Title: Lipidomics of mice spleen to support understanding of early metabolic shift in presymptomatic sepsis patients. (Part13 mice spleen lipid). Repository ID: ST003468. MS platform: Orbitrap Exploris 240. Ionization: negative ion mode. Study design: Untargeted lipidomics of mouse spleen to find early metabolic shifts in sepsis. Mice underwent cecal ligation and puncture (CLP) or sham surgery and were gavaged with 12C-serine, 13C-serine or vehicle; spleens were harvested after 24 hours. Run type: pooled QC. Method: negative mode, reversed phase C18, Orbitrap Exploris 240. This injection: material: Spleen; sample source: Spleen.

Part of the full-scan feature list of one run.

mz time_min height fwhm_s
1043.178 8.06 6.6e5 12
1090.106 8.06 6.1e5 15
877.124 8.06 5.8e5 15
931.225 8.06 5.6e5 5
655.159 8.06 4.8e5 8
1077.111 8.06 4.5e5 9
237.805 8.06 4.1e5 5
238.561 8.06 4.1e5 7
1085.128 8.06 3.9e5 7
999.125 8.06 3.8e5 8
741.160 8.07 1.8e6 8
976.233 8.07 1.1e6 7
954.360 8.07 1.1e6 5
729.178 8.07 9.2e5 9
317.072 8.07 8.7e5 8
671.119 8.07 8.6e5 7
237.813 8.07 6.8e5 7
1006.153 8.07 6.1e5 8
238.063 8.07 5.5e5 8
238.312 8.07 5.2e5 7
969.169 8.07 4.1e5 13
288.937 8.07 3.9e5 10
372.901 8.07 3.5e5 5
1104.051 8.07 3.1e5 5
299.044 8.08 2.1e6 8
1026.197 8.08 1.2e6 12
836.580 8.08 7.9e5 10
1065.220 8.08 7.4e5 11
1049.119 8.08 6.9e5 7
865.162 8.08 6.7e5 17
1064.229 8.08 6.2e5 10
1080.112 8.08 5.3e5 7
595.099 8.08 4.6e5 4
788.165 8.08 3.9e5 8
243.053 8.08 3.9e5 5
937.182 8.09 1.4e6 6
1071.178 8.09 7.1e5 12
672.119 8.09 6.8e5 4
1054.108 8.09 6.3e5 3
877.212 8.09 5.4e5 12
997.124 8.09 5.4e5 12
1091.106 8.09 4.7e5 14
833.517 8.09 4.4e5 10
238.305 8.09 3.9e5 7
933.223 8.09 3.5e5 8
447.063 8.09 3.3e5 5
669.118 8.10 2.5e6 7
1005.151 8.10 6.6e5 9
1068.064 8.10 6.5e5 10
1092.102 8.10 6.1e5 11
1047.115 8.10 5.4e5 8
1037.087 8.10 5.2e5 8
759.171 8.10 3.3e5 8
203.087 8.11 2.4e6 14
304.914 8.11 1.0e6 14
201.071 8.11 5.6e5 11
787.164 8.11 5.1e5 9
1046.115 8.11 3.8e5 11
832.511 8.12 7.1e5 13
595.123 8.13 5.6e5 6
888.571 8.13 4.6e5 6
894.482 8.13 4.4e5 11
852.573 8.15 5.0e5 12
962.469 8.15 3.5e5 4
653.086 8.16 2.2e6 8
671.098 8.16 2.0e6 7
744.227 8.16 1.9e6 8
744.209 8.16 1.6e6 6
203.074 8.16 1.1e6 12
861.183 8.16 1.0e6 11
1045.115 8.16 7.8e5 16
812.128 8.16 7.0e5 8
713.145 8.16 5.4e5 6
744.051 8.17 1.5e6 10
887.563 8.17 8.9e5 8
860.184 8.17 7.7e5 10
813.126 8.18 6.0e5 8
902.178 8.18 5.6e5 6
654.086 8.19 1.2e6 8
655.088 8.19 1.1e6 9
900.180 8.19 1.1e6 11
811.127 8.19 1.0e6 9
859.184 8.19 8.3e5 12
714.147 8.19 3.2e5 12
916.110 8.20 3.2e5 7
865.593 8.21 4.3e5 9
918.206 8.21 3.1e5 8
877.158 8.21 2.9e5 5
901.178 8.22 9.2e5 9
796.598 8.22 4.9e5 8
862.598 8.23 9.5e5 11
892.173 8.23 9.1e5 14
927.563 8.23 4.1e5 5
930.114 8.23 3.9e5 7
962.050 8.23 2.6e5 6
844.472 8.23 2.6e5 12
1056.044 8.24 5.1e5 8
716.514 8.24 5.0e5 9
959.055 8.24 3.8e5 8
970.084 8.24 3.5e5 6
